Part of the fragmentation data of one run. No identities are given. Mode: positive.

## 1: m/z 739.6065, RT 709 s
main peaks (>15%) at m/z 116.0709 378.3018 380.3169 381.3197 439.3905.
other peaks (<15%) at m/z 95.0829 109.1009 121.1016 145.1029 175.1457 206.1956 237.1522 247.2415 265.2532 266.2582 282.2765 283.2810 334.3125 336.3226 354.6776 379.3036 398.3262 437.3716 438.3733 440.3963 441.3983 474.3790 736.6036.

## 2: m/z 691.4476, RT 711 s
main peaks (>15%) at m/z 205.0831 251.0891 307.1561 407.1686 519.2917 691.4399.
other peaks (<15%) at m/z 147.1266 172.1006 177.0865 189.0870 223.0974 233.0813 259.2070 269.1009 279.1720 307.1340 309.1471 317.1772 325.1654 464.8044 629.9082 631.4139 632.4291 633.4321 687.4318 687.5575 688.4798 689.4841.

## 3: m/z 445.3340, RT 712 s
main peaks (>15%) at m/z 293.1707 442.2984 445.3297.
other peaks (<15%) at m/z 141.0188 177.1121 219.1453 316.2039 429.3387 443.3236.

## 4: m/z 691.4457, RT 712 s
main peaks (>15%) at m/z 205.0851 251.0934 691.4399.
other peaks (<15%) at m/z 56.0062 133.1053 177.0905 187.0797 200.1353 206.0969 222.0892 223.0999 233.0798 269.1013 293.1781 307.1475 325.1643 334.1663 347.2119 380.3197 439.3412 519.2899 520.2890 571.4015 579.3076 631.4194 632.4285 688.4727 689.5060.

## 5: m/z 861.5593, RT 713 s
main peaks (>15%) at m/z 163.1111 219.1738 415.1759 416.1774 471.2400 472.2411 527.2995 528.3049 563.2214 619.2900 637.2974 638.3055 675.3546 693.3621 694.3630 749.4264 750.4301 861.5553.
other peaks (<15%) at m/z 205.1230 267.1191 581.2353 584.3683 695.3661 731.4161 732.4182 751.4285 787.4702 859.6609.

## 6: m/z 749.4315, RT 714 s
main peaks (>15%) at m/z 381.3162 382.3159 471.2435 745.6360 746.6383 747.5595.
other peaks (<15%) at m/z 116.0678 146.1176 149.0556 163.1119 184.0679 189.0911 214.1645 255.2293 380.3139 383.3272 392.3220 415.1767 440.3966 441.3919 527.3002 744.6260 745.5684 746.5345 747.3243 747.4146 747.5123 747.6160.

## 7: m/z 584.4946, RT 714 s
main peaks (>15%) at m/z 118.8969 135.1155 165.0884 177.0963 193.1210 296.3014 315.1829 329.2050 377.1922 441.3209 442.3216 463.3146 502.1909 540.4046 567.4509 570.4682 581.5039 581.5544 582.5568.

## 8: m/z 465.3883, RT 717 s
main peaks (>15%) at m/z 309.2089 322.2519 465.3845.
other peaks (<15%) at m/z 101.0803 163.1526 168.0800 169.0795 182.0962 196.0744 238.1270 242.1287 250.1589 251.1612 259.1235 308.2036 321.2464 336.2587 337.2522 354.2574 392.3274 393.3206 421.3169 449.4379 451.4440 462.3907 463.3161.

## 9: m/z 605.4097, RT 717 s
main peaks (>15%) at m/z 493.2773 603.4620 605.4039.
other peaks (<15%) at m/z 136.0675 151.0753 162.1364 179.0615 180.1446 197.0788 198.0858 225.0740 226.0850 243.1465 250.2547 335.2878 360.2531 381.1445 420.2077 433.2545 494.2823 503.2459 586.4500 590.5461 602.4753 603.3538 603.4125 603.5566.

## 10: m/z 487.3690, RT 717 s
main peaks (>15%) at m/z 487.3657.
other peaks (<15%) at m/z 98.0836 206.8014 254.1470 416.2839 428.4194 467.3612 485.3702 485.4902.

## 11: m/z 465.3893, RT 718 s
main peaks (>15%) at m/z 168.0791 308.2007 465.3840.
other peaks (<15%) at m/z 102.0705 140.0657 184.1303 196.0738 201.8153 210.1261 224.1433 226.2545 241.1312 250.1600 280.2090 309.2077 321.2419 322.2508 323.2520 336.2682 346.2521 353.2585 354.2581 355.2670 392.3286 397.3355 420.3231 421.3320 422.3453.

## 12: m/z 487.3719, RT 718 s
main peaks (>15%) at m/z 487.3658.
other peaks (<15%) at m/z 105.0679 121.0983 169.0517 417.2757 449.2727 484.3759 485.1610 485.3539 485.4883.

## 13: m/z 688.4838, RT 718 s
main peaks (>15%) at m/z 187.0769 205.0845 206.0913 223.0993 233.0819 251.0916 252.0986 269.1027 459.2633 516.3323 519.2919 576.3572 628.4559 631.4189 686.4620 686.5727 688.4740.
other peaks (<15%) at m/z 215.0709 234.0889 290.1416 438.3003 520.2986 571.3987 629.4601 632.4197 685.4449 685.5005 685.5651.

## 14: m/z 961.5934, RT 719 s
main peaks (>15%) at m/z 961.5844.
other peaks (<15%) at m/z 288.1759 313.2663 314.2812 317.2152 475.3543 487.3653 659.3575 660.3596 666.4396 705.3467 706.3576 799.5337 800.5410 958.5774 959.5953 959.6567.

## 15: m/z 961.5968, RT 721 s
main peaks (>15%) at m/z 961.5837.
other peaks (<15%) at m/z 284.2729 300.0962 313.2729 347.0930 378.3214 379.1819 501.4238 575.2908 624.4476 633.5153 659.3569 659.4442 660.3657 661.3752 685.5592 705.3539 706.3373 799.5336 800.5456 860.3290 957.6328 957.7297 958.6107 959.5595 959.6500 959.7157 960.0625.

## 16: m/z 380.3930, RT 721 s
main peaks (>15%) at m/z 380.3884.
other peaks (<15%) at m/z 147.1159 170.1580 198.1873 225.0622 268.1866 362.2869 377.1850 378.8300.

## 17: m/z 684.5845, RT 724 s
main peaks (>15%) at m/z 204.0903 214.1196 245.1475 251.0955 262.1411 290.1363 308.1468 407.2437 433.2477 446.3465 474.3773 475.3780 494.3410 516.3272 520.3615 563.3046 628.4578 666.5880 668.5549 680.6133 681.5756 682.5922 684.5787.
other peaks (<15%) at m/z 259.1937 285.1759 364.2215 375.1449 512.3403.

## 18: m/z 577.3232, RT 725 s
main peaks (>15%) at m/z 535.2691 536.2730 577.3174.
other peaks (<15%) at m/z 123.1145 174.1282 262.1090 264.1245 361.1562 361.9125 435.2078 435.2564 447.2199 448.2213 461.2339 462.2484 506.2324 507.2755 508.2741 509.2834 517.2597 534.2668 537.2842 538.2686 549.3212 550.3262 574.4557 574.5374 574.6231.

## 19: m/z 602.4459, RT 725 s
main peaks (>15%) at m/z 179.0700 207.0643 225.0750 433.2619 493.2764 503.2368 545.3815 600.4255 602.4404.
other peaks (<15%) at m/z 109.0993 152.0815 161.0599 162.0634 189.0547 197.0778 226.0802 281.1389 299.1451 321.1248 378.1883 378.2482 411.2748 420.2200 490.3180 491.3261 586.4523 599.3141 599.4529.

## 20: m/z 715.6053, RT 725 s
main peaks (>15%) at m/z 352.2829 715.5948.
other peaks (<15%) at m/z 93.0734 116.0702 121.1131 131.0856 186.1245 220.0867 238.0713 238.2241 247.2427 284.3100 308.2901 311.2940 380.3159 381.3184 439.3902 471.1794 517.4216 541.3565 677.5720 712.5330 712.5697 712.6666 713.3067 713.5339 713.5781 713.6320.

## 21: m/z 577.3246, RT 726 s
main peaks (>15%) at m/z 535.2713 536.2732 577.3187.
other peaks (<15%) at m/z 433.2039 433.2423 434.2477 435.2546 436.2581 447.2185 448.2220 461.2351 462.2372 489.2666 506.2302 507.2752 508.2784 509.2855 517.2587 534.2635 537.2766 538.2774 549.3244 550.3245.

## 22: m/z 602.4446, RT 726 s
main peaks (>15%) at m/z 225.0757 503.2432 545.3776 600.4231 602.4387.
other peaks (<15%) at m/z 113.0990 133.0632 149.0969 152.0718 179.0644 197.0788 207.0658 334.2390 376.1743 378.1882 389.2543 411.2719 463.2986 467.3327 489.2948 490.3114 491.3141 493.2673 565.2383 599.3013 599.4125 599.5167 600.5509.

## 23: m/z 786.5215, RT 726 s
main peaks (>15%) at m/z 346.1641 347.1704 786.5101.
other peaks (<15%) at m/z 254.1577 264.1417 273.1183 282.1460 283.1527 300.1570 310.1448 311.2578 318.1668 328.1550 329.1712 364.1804 422.2372 554.3414 614.3639 615.4919 666.4717 670.4307 671.4425 726.4920 727.4966 728.4978 782.7201 783.7269 784.5557.

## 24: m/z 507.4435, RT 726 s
main peaks (>15%) at m/z 507.4384.
other peaks (<15%) at m/z 121.0670 180.0886 438.3568 502.0482 504.3076 504.4569 505.3563 505.5220.

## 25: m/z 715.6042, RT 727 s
main peaks (>15%) at m/z 116.0732 352.2834 378.3092 411.3553 715.5983.
other peaks (<15%) at m/z 95.0505 130.0492 144.0959 169.1028 175.1481 237.2185 238.0711 247.2347 352.3391 380.3152 417.2987 439.3872 473.2933 549.3851 576.4702 617.5685 698.4977 698.5525 699.5440 712.5197 712.5884 713.3475 713.5820.

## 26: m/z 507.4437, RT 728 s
main peaks (>15%) at m/z 507.4380.
other peaks (<15%) at m/z 105.0688 108.0816 229.1326 250.1816 392.3265 406.4179 492.4382 493.2303 504.3864 505.3513 505.4584 505.5276.

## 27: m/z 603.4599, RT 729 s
main peaks (>15%) at m/z 601.4630 603.4581.
other peaks (<15%) at m/z 177.0879 179.1786 190.1756 225.0704 235.1167 250.2535 251.1210 276.2099 337.1665 346.2410 364.2506 376.1780 433.3071 463.2985 469.3554 490.3121 493.2797 538.4409 559.3467 571.7665 584.4473 586.4426 594.0256 600.4372 601.4303 601.5327.

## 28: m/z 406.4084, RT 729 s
main peaks (>15%) at m/z 406.4038.
other peaks (<15%) at m/z 156.1350 161.1274 170.1514 184.1716 296.1305 330.1677 391.1887 403.3656.

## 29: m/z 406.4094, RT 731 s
main peaks (>15%) at m/z 109.0994 156.1368 163.0767 170.1525 184.1705 198.1828 212.1909 301.2871 377.1796 404.3737.

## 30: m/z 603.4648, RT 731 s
main peaks (>15%) at m/z 600.4161 603.4571.
other peaks (<15%) at m/z 123.0883 162.0626 186.0891 207.0686 215.0869 225.0719 243.1194 300.2014 377.1782 378.1958 391.2219 432.2957 433.2475 437.2594 457.4065 463.2941 467.3227 474.2986 490.3082 493.2736 580.0560 584.4289 600.4791 600.5383 601.4484 601.5397.

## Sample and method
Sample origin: Cyanobacteria
Acquired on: maXis
Preparation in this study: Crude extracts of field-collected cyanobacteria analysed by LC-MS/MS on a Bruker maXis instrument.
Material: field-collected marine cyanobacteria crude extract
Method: maXis LC-MS/MS
Title: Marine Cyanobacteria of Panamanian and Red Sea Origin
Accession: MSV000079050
